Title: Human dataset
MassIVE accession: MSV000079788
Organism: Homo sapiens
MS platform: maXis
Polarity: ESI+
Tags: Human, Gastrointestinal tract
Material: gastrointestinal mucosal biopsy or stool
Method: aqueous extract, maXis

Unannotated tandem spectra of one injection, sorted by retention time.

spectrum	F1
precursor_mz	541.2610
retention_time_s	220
m/z	Abundance %
91.056	3
129.100	5
136.062	4
155.077	6
199.108	4
215.141	3
226.116	4
227.102	3
230.147	3
252.090	2
269.134	3
297.199	3
357.238	3
414.681	3
419.325	2
468.242	3
501.768	2
541.259	100
$$$$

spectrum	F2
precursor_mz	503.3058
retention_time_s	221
m/z	Abundance %
117.090	7
129.101	11
133.086	100
133.118	7
134.089	13
135.088	7
146.057	7
175.098	7
177.113	57
183.085	8
185.093	11
188.066	7
213.146	7
221.135	12
263.158	8
284.128	8
299.204	7
380.140	7
$$$$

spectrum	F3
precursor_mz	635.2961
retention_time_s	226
m/z	Abundance %
110.071	24
129.101	100
155.081	36
169.097	33
214.191	26
227.101	50
258.155	25
268.127	27
287.133	31
290.168	25
298.125	37
378.198	28
427.170	30
451.257	25
487.264	24
570.312	25
581.294	25
601.315	29
$$$$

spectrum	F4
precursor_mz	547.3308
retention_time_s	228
m/z	Abundance %
120.082	16
129.103	56
133.085	100
136.071	18
159.094	16
168.068	21
177.112	42
195.078	14
208.104	14
213.086	18
217.076	15
226.121	18
297.158	16
341.185	16
371.224	15
378.065	14
390.746	14
472.254	14
$$$$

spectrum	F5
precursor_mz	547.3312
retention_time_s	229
m/z	Abundance %
120.079	13
129.101	34
131.069	12
133.086	100
134.089	13
135.097	8
139.084	7
171.116	7
177.112	43
178.116	10
197.125	13
221.137	7
230.113	7
240.133	14
243.130	7
266.110	7
283.172	13
353.209	6
$$$$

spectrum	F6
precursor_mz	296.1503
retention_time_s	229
m/z	Abundance %
97.991	58
117.961	75
140.994	49
159.996	38
162.069	38
163.026	100
166.933	36
168.096	35
177.110	37
179.108	35
189.044	36
205.092	36
215.022	40
215.188	35
220.956	36
233.065	40
234.089	60
272.149	45
$$$$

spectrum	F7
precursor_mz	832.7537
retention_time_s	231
m/z	Abundance %
129.102	100
155.082	12
185.090	10
187.073	12
198.122	14
199.106	18
213.090	12
216.134	37
217.082	10
226.119	35
227.102	15
230.148	10
240.133	17
244.129	12
297.191	13
315.201	18
344.126	11
498.262	8
$$$$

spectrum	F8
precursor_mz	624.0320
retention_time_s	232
m/z	Abundance %
393.970	3
455.985	3
475.992	3
477.988	5
540.005	12
558.014	4
622.029	100
624.032	2
$$$$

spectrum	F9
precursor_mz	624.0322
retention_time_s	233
m/z	Abundance %
393.969	3
455.986	2
475.992	3
477.988	5
540.005	13
558.014	4
622.029	100
624.032	2
$$$$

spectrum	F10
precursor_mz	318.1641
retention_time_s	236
m/z	Abundance %
130.084	42
133.084	42
133.100	45
153.976	55
159.087	63
160.092	67
164.995	47
177.071	47
184.023	43
189.037	73
205.007	43
229.093	46
234.066	53
237.996	42
253.959	48
275.095	62
295.137	55
316.158	100
$$$$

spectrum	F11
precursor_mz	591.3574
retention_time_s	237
m/z	Abundance %
110.070	20
129.101	14
131.050	9
133.085	100
134.090	10
136.075	12
141.124	9
175.092	13
177.110	30
215.136	11
219.096	9
227.099	9
246.186	12
265.166	10
313.206	12
336.211	10
379.694	10
409.223	9
$$$$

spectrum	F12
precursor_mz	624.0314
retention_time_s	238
m/z	Abundance %
393.970	2
413.974	2
455.986	2
475.992	2
477.987	5
540.005	13
558.015	4
622.029	100
624.031	3
$$$$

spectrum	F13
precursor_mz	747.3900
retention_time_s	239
m/z	Abundance %
129.051	22
129.101	100
155.081	31
171.116	23
198.118	22
199.109	39
227.125	18
230.151	18
250.120	29
268.135	21
370.170	18
422.236	23
453.211	22
547.295	25
615.306	18
622.034	23
705.981	23
742.415	25
$$$$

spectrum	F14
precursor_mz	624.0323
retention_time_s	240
m/z	Abundance %
331.952	2
393.970	2
455.986	2
475.992	3
477.988	4
540.005	12
558.015	4
622.029	100
624.032	3
$$$$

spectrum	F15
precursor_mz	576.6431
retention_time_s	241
m/z	Abundance %
129.101	100
155.082	23
198.127	22
199.105	87
200.109	20
201.087	18
226.115	58
227.102	54
229.171	18
230.151	19
246.179	22
255.093	26
311.205	50
339.209	19
370.156	17
370.167	23
394.279	19
395.266	18
$$$$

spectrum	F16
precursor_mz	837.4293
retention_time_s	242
m/z	Abundance %
129.102	34
155.083	24
169.133	100
185.091	34
197.128	44
199.106	56
201.077	24
226.115	27
227.099	53
230.153	23
315.201	23
319.154	23
419.194	23
433.225	26
547.280	28
548.277	27
646.352	52
755.387	35
$$$$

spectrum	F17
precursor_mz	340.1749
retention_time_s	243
m/z	Abundance %
102.093	72
113.964	67
158.088	69
168.014	66
169.092	79
189.042	71
196.081	67
203.221	81
207.084	76
233.074	100
260.007	69
276.131	67
313.201	99
313.224	71
316.158	92
330.833	68
331.224	66
337.672	70
$$$$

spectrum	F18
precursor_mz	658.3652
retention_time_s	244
m/z	Abundance %
110.069	8
120.083	5
129.103	8
155.088	6
182.128	5
186.093	5
200.139	6
226.120	5
240.132	5
313.153	6
332.198	5
370.163	6
381.691	7
448.260	5
552.286	5
557.299	6
602.017	12
658.367	100
$$$$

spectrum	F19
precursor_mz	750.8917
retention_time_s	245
m/z	Abundance %
129.101	81
136.075	62
155.080	29
169.132	29
173.128	26
183.147	27
199.108	27
226.117	24
227.104	30
318.142	23
378.198	35
474.268	28
492.280	100
547.283	24
601.315	24
646.352	27
658.337	39
688.403	23
$$$$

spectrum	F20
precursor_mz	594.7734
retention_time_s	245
m/z	Abundance %
129.103	35
136.075	100
137.077	19
140.076	18
166.085	63
195.075	21
199.070	25
223.107	50
251.097	21
254.149	35
259.131	28
287.124	25
334.136	20
352.146	20
362.134	28
380.140	30
381.154	20
523.203	19
$$$$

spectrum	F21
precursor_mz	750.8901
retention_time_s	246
m/z	Abundance %
129.102	100
155.081	43
197.126	24
227.098	29
230.150	26
237.121	34
250.117	26
265.115	27
268.131	28
375.199	26
378.201	33
378.702	36
474.274	32
492.281	70
493.280	31
547.287	24
646.355	27
688.400	25
$$$$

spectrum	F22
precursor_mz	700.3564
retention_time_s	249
m/z	Abundance %
115.086	52
129.101	59
155.079	86
199.104	100
200.106	77
212.103	66
217.079	59
227.106	80
233.118	51
234.173	48
249.155	73
324.193	49
439.691	54
454.315	52
587.812	97
604.385	52
622.027	97
644.004	74
$$$$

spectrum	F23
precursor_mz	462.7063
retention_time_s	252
m/z	Abundance %
110.071	56
111.073	10
119.049	16
120.080	62
136.075	100
138.068	9
166.086	24
181.108	16
182.110	10
217.081	8
225.096	9
253.093	55
254.095	14
346.110	8
364.125	36
382.135	32
383.135	13
449.204	8
$$$$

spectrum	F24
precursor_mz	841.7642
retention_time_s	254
m/z	Abundance %
129.100	46
155.080	33
169.133	100
170.134	38
197.127	36
198.130	22
270.091	22
314.174	36
381.191	24
422.208	22
427.153	25
468.251	25
547.280	27
551.307	23
660.374	32
745.366	25
755.392	49
756.401	31
$$$$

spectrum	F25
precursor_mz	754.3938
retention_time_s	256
m/z	Abundance %
120.081	22
129.101	100
136.076	24
155.082	21
197.127	21
230.149	24
237.122	17
250.117	24
268.127	24
312.156	18
378.198	28
393.213	28
433.226	20
474.270	23
492.279	65
493.279	26
547.289	17
658.340	22
$$$$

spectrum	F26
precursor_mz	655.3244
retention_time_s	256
m/z	Abundance %
110.071	22
120.080	35
129.103	43
156.075	100
171.112	23
180.113	27
181.096	81
208.107	37
209.092	79
213.124	30
259.085	37
338.169	23
356.138	76
370.158	37
456.715	31
467.170	22
467.209	83
580.292	42
$$$$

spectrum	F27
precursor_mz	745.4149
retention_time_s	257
m/z	Abundance %
110.070	17
120.078	9
129.101	21
136.063	10
144.082	7
159.109	8
167.116	12
188.073	9
189.086	9
200.141	9
202.124	8
223.111	8
225.098	11
228.101	8
279.136	9
464.185	8
590.296	8
745.414	100
$$$$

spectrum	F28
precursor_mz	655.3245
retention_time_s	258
m/z	Abundance %
120.080	57
129.100	25
156.076	93
171.112	26
181.098	63
208.110	25
209.094	53
213.121	40
241.116	29
282.147	30
306.144	25
356.137	100
370.155	44
439.218	38
467.169	45
467.213	51
557.289	32
581.303	33
$$$$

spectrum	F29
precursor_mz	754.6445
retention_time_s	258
m/z	Abundance %
120.079	56
121.083	33
129.101	100
136.073	79
169.133	28
197.125	30
199.106	51
227.102	37
250.118	30
268.129	36
318.141	29
378.193	32
393.211	29
466.230	27
492.278	52
547.282	35
658.335	30
660.376	25
$$$$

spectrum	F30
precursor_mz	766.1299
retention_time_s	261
m/z	Abundance %
116.069	47
129.101	100
156.077	76
187.104	33
213.121	41
227.102	47
230.146	35
240.130	45
241.120	48
254.110	52
282.146	39
356.135	78
370.162	58
435.217	42
460.238	39
467.169	55
541.221	48
564.267	72
$$$$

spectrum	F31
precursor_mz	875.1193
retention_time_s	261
m/z	Abundance %
129.104	20
169.131	30
189.088	14
197.129	100
198.131	15
296.197	30
312.157	15
318.145	20
324.153	15
528.771	16
547.285	20
565.323	14
642.357	21
660.370	19
755.394	21
756.388	19
757.395	14
856.446	14
$$$$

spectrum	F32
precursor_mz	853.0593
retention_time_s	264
m/z	Abundance %
104.053	52
185.092	28
235.056	26
238.117	28
256.128	24
292.077	75
305.098	63
339.165	41
357.176	32
374.198	24
402.245	28
408.107	42
431.140	60
432.146	25
465.128	100
466.130	30
485.234	30
588.305	30
$$$$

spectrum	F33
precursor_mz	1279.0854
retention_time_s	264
m/z	Abundance %
339.163	29
357.175	26
402.242	30
431.139	34
465.126	45
468.223	35
485.231	26
536.158	25
537.163	28
588.305	23
589.313	30
687.190	22
768.901	31
769.892	30
1002.517	27
1012.003	22
1274.094	26
1279.086	100
$$$$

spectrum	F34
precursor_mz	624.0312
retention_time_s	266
m/z	Abundance %
393.970	3
413.975	3
455.986	3
475.993	3
477.988	6
540.005	13
541.009	2
558.015	5
622.029	100
624.030	3
$$$$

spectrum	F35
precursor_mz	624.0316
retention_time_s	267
m/z	Abundance %
331.953	2
393.969	3
455.987	2
475.991	3
477.987	6
540.005	12
558.016	4
622.029	100
624.032	2
$$$$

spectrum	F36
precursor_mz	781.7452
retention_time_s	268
m/z	Abundance %
129.102	22
136.074	44
155.082	55
169.135	23
199.106	100
221.091	23
226.116	33
227.101	80
265.113	28
283.128	36
291.155	22
318.141	46
339.199	26
437.199	76
438.202	44
467.291	23
548.353	25
566.365	36
$$$$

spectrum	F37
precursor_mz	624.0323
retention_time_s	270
m/z	Abundance %
393.970	3
413.976	2
415.971	2
455.987	3
475.991	3
477.988	5
540.005	11
558.015	4
622.029	100
624.032	2
$$$$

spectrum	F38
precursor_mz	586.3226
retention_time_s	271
m/z	Abundance %
110.070	22
120.080	52
129.102	100
155.079	34
187.072	41
199.108	34
226.119	54
227.100	38
233.165	60
311.207	27
389.250	29
402.244	22
413.164	24
469.311	22
536.321	28
537.325	25
558.011	35
566.361	26
$$$$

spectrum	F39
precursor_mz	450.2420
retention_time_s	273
m/z	Abundance %
110.070	18
118.062	12
120.080	18
133.088	11
136.060	11
177.110	18
183.147	14
218.094	12
261.132	19
266.178	14
277.091	13
295.195	26
341.232	14
426.230	13
443.475	12
447.239	12
447.736	21
450.238	100
$$$$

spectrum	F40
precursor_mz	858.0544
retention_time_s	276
m/z	Abundance %
104.054	45
129.101	53
185.090	34
238.117	38
239.120	33
256.129	39
258.093	41
292.077	37
305.098	53
357.176	35
374.119	41
402.247	42
431.139	49
465.128	100
466.132	31
467.124	31
485.231	58
776.886	36
$$$$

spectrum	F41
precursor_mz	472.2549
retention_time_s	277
m/z	Abundance %
110.070	12
127.087	6
133.085	18
136.059	8
149.999	7
153.097	7
177.113	13
178.112	7
185.107	7
196.079	6
207.110	8
259.908	8
271.140	7
298.070	7
334.005	6
469.250	11
469.749	15
472.255	100
$$$$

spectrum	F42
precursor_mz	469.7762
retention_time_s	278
m/z	Abundance %
111.081	28
133.086	45
136.065	27
144.077	49
166.088	29
174.071	27
174.100	31
177.110	100
196.090	27
196.131	28
210.122	46
215.057	27
261.130	33
267.015	28
271.936	27
306.148	29
317.875	34
337.204	45
$$$$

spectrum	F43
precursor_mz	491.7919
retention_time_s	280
m/z	Abundance %
110.099	19
124.080	22
131.069	21
133.086	100
144.077	64
166.089	52
177.111	59
188.103	31
199.099	19
207.050	28
218.096	31
262.125	20
277.089	30
321.120	25
331.061	17
331.212	19
419.223	25
435.202	23
$$$$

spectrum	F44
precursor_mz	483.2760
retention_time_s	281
m/z	Abundance %
102.069	22
107.056	9
111.077	10
121.076	9
133.085	100
134.091	24
144.076	9
155.099	29
166.083	9
168.106	13
176.120	9
177.112	56
195.117	15
199.132	11
221.141	9
297.957	9
407.965	12
419.278	9
$$$$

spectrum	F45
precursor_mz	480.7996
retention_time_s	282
m/z	Abundance %
102.067	26
124.078	25
125.081	15
133.085	100
141.101	15
164.110	17
175.098	17
177.108	70
221.140	25
226.149	17
262.835	18
303.083	55
303.139	15
309.003	15
339.194	20
357.129	17
391.200	14
448.782	16
$$$$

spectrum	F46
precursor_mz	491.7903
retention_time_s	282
m/z	Abundance %
102.061	46
110.074	32
129.104	63
133.086	100
144.077	34
166.091	29
177.112	61
178.890	33
218.100	30
228.117	34
240.114	33
313.201	46
321.208	31
331.212	32
333.213	29
390.947	29
416.214	29
461.384	35
$$$$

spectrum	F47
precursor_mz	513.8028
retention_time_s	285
m/z	Abundance %
102.067	16
124.078	11
133.085	100
144.077	36
155.095	17
155.120	11
166.087	20
177.112	70
178.114	9
188.103	12
199.123	13
221.139	34
261.132	9
287.139	15
321.123	14
375.197	9
391.192	9
437.230	9
$$$$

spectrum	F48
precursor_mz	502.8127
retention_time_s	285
m/z	Abundance %
63.070	7
102.067	33
113.057	7
124.081	20
129.105	7
132.061	7
133.085	100
144.077	17
146.096	10
155.097	26
166.091	12
177.110	73
178.117	10
210.116	9
221.139	17
243.136	8
265.165	10
391.196	8
$$$$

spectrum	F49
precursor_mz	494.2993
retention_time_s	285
m/z	Abundance %
97.043	10
102.067	53
109.030	12
124.082	34
133.085	100
134.091	13
141.103	11
146.093	17
155.099	14
175.092	17
177.112	17
178.116	14
198.933	10
262.900	9
263.790	12
314.200	11
341.824	9
355.216	13
$$$$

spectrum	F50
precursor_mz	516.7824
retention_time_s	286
m/z	Abundance %
69.023	4
120.083	4
133.085	13
144.074	13
166.091	8
177.112	11
178.117	8
179.116	4
188.102	7
219.094	4
221.137	5
233.073	6
243.120	8
353.132	5
419.260	4
513.788	6
514.272	10
516.782	100
$$$$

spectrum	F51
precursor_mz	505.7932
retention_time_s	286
m/z	Abundance %
102.067	38
129.105	22
133.085	100
144.077	79
147.097	16
166.089	30
177.112	53
178.057	15
181.090	15
221.135	31
304.141	15
319.056	20
320.684	16
331.167	18
333.101	17
347.171	19
380.140	15
391.197	20
$$$$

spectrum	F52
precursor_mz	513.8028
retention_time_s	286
m/z	Abundance %
102.069	26
124.084	24
129.031	26
130.064	24
133.085	100
136.072	23
144.076	25
155.148	24
166.090	36
177.111	86
208.064	23
227.864	25
259.053	27
261.024	27
265.161	41
277.099	37
305.234	24
408.240	26
$$$$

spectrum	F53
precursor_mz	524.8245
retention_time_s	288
m/z	Abundance %
102.065	26
129.104	12
131.069	17
133.085	100
144.075	62
146.093	11
166.089	17
175.098	16
177.113	79
178.113	17
221.136	22
232.124	12
239.148	11
303.139	12
349.176	12
365.855	12
374.679	11
463.259	17
$$$$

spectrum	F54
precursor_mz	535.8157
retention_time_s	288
m/z	Abundance %
102.067	29
124.079	15
133.086	100
134.091	20
144.077	87
155.098	29
166.088	66
175.095	15
177.110	69
221.138	33
240.109	13
243.123	16
287.143	13
327.196	17
328.160	15
331.173	13
435.210	13
523.271	13
$$$$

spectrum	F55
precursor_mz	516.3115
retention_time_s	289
m/z	Abundance %
86.116	8
102.067	43
111.072	16
124.080	48
126.030	8
133.085	100
134.086	7
136.069	7
146.094	19
155.098	20
175.099	7
177.111	44
179.124	9
201.116	8
221.135	9
238.113	6
341.231	9
362.404	6
$$$$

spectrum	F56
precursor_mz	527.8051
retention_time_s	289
m/z	Abundance %
102.069	11
124.080	8
131.071	8
133.085	100
134.091	8
144.077	36
146.091	9
166.087	15
177.112	73
178.117	24
188.104	7
221.137	31
222.144	6
287.148	7
391.190	14
435.221	6
507.279	10
523.265	8
$$$$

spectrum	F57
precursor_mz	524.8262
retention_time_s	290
m/z	Abundance %
102.066	20
124.079	17
131.071	15
133.085	100
134.088	9
144.076	39
146.093	16
154.164	10
155.100	23
166.089	13
168.107	16
175.094	12
177.113	34
221.137	23
226.156	10
287.145	10
359.240	11
419.222	9
$$$$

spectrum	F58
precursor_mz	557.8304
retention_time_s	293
m/z	Abundance %
102.068	8
124.082	8
131.071	6
133.086	100
134.088	6
144.076	48
146.094	7
155.098	9
166.089	26
177.111	74
178.114	10
188.101	13
221.138	23
232.127	7
240.113	10
265.164	8
331.173	10
479.243	8
$$$$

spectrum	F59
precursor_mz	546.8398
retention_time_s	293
m/z	Abundance %
102.067	15
111.076	7
124.080	24
131.072	6
133.086	100
134.088	15
144.078	12
146.093	10
155.098	15
159.103	7
166.090	20
175.095	7
177.111	81
178.112	13
221.138	19
265.163	7
287.142	6
375.197	7
$$$$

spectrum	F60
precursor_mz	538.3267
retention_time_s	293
m/z	Abundance %
89.057	8
102.067	39
111.071	17
124.080	25
133.085	100
134.089	7
142.091	7
146.092	14
155.097	23
159.105	7
168.107	17
175.097	6
177.112	40
199.102	11
199.127	7
213.086	7
221.141	10
222.143	7
$$$$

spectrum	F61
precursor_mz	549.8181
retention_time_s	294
m/z	Abundance %
102.065	24
131.068	10
133.085	100
133.105	17
134.087	14
144.077	35
166.089	31
177.112	55
178.112	11
188.107	11
215.110	12
221.138	14
243.118	12
331.222	8
337.238	9
372.835	8
481.255	9
521.125	8
$$$$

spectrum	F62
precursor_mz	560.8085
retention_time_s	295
m/z	Abundance %
102.067	49
111.072	12
124.079	27
131.068	12
133.086	100
134.089	10
146.093	30
152.054	11
155.099	19
164.103	9
168.108	24
175.094	12
177.111	49
178.116	9
219.118	7
221.139	12
239.150	7
560.803	17
$$$$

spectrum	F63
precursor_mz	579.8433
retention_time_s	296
m/z	Abundance %
102.066	10
117.092	6
124.081	9
133.086	100
134.088	11
144.076	52
146.092	11
155.098	7
166.090	36
175.096	8
177.111	71
178.115	7
188.102	20
210.116	9
221.137	16
309.191	5
331.170	7
567.295	5
$$$$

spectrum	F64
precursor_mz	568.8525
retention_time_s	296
m/z	Abundance %
102.067	33
117.089	5
124.080	15
131.069	7
133.086	100
134.089	4
144.076	35
146.094	15
155.099	13
166.090	11
175.097	8
177.112	58
178.115	4
188.102	8
199.126	4
210.116	4
221.138	17
265.162	4
$$$$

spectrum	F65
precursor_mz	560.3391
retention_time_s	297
m/z	Abundance %
102.067	49
111.071	4
113.059	5
116.073	4
117.091	6
124.080	22
129.103	4
131.070	8
133.086	100
134.090	7
146.093	19
155.098	18
168.104	5
175.095	10
177.112	46
178.116	6
221.137	9
283.175	4
$$$$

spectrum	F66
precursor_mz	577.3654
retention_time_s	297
m/z	Abundance %
102.067	16
111.073	8
122.064	9
124.080	19
133.085	100
134.091	12
144.077	53
146.093	14
155.100	14
166.088	33
175.095	14
177.111	83
188.102	17
210.114	8
221.137	27
265.163	9
347.162	7
479.240	7
$$$$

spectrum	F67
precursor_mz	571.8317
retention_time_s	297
m/z	Abundance %
102.066	18
117.091	8
124.080	16
133.085	100
134.090	7
144.076	46
146.096	6
155.098	8
166.089	20
177.112	79
178.116	15
188.105	12
221.135	19
243.121	8
265.163	11
309.195	7
437.232	8
525.295	6
$$$$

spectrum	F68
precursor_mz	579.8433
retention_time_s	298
m/z	Abundance %
120.082	10
124.081	20
129.102	12
133.086	100
144.076	65
146.090	8
155.099	13
166.090	42
168.107	9
177.111	96
188.102	20
221.140	14
240.111	10
309.189	11
407.853	8
419.225	12
479.245	9
557.309	14
$$$$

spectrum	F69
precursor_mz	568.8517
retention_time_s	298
m/z	Abundance %
102.067	30
116.072	7
124.080	21
129.102	11
131.070	8
133.085	100
144.076	16
146.093	8
155.098	12
159.091	9
166.090	8
177.111	53
178.115	11
188.095	11
237.166	7
246.183	7
309.187	7
393.199	8
$$$$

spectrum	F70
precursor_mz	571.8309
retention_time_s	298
m/z	Abundance %
102.068	27
120.081	15
122.060	14
129.104	20
133.086	100
134.092	22
144.076	24
150.060	16
155.111	22
159.100	15
166.091	23
177.112	35
199.109	15
277.110	14
310.185	15
325.153	20
357.888	16
548.255	15
$$$$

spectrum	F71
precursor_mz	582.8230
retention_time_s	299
m/z	Abundance %
102.067	23
120.081	7
124.081	28
129.100	5
133.085	100
134.088	8
146.093	27
155.098	27
159.103	6
166.090	7
175.093	6
177.111	48
178.112	11
221.139	6
265.164	7
475.993	6
558.011	7
582.826	26
$$$$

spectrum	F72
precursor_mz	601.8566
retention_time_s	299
m/z	Abundance %
102.067	11
124.079	15
131.072	7
133.086	100
134.089	10
144.076	86
146.093	6
155.100	10
166.089	64
177.111	98
178.115	8
188.102	36
199.125	6
210.115	10
221.137	37
222.143	6
265.162	15
393.206	6
$$$$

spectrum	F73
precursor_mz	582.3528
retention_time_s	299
m/z	Abundance %
102.067	39
111.072	7
113.058	4
117.090	4
124.080	33
131.069	3
133.086	100
134.089	8
146.093	22
155.098	23
159.101	4
164.102	4
168.106	5
175.097	5
177.112	46
178.117	4
199.124	5
221.138	9
$$$$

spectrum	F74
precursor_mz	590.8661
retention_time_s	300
m/z	Abundance %
102.067	15
117.089	4
124.079	15
131.070	5
133.085	100
134.090	3
144.076	19
146.094	13
155.098	18
166.089	15
175.095	7
177.111	56
178.117	5
188.103	3
199.123	8
221.138	14
265.163	5
569.308	3
$$$$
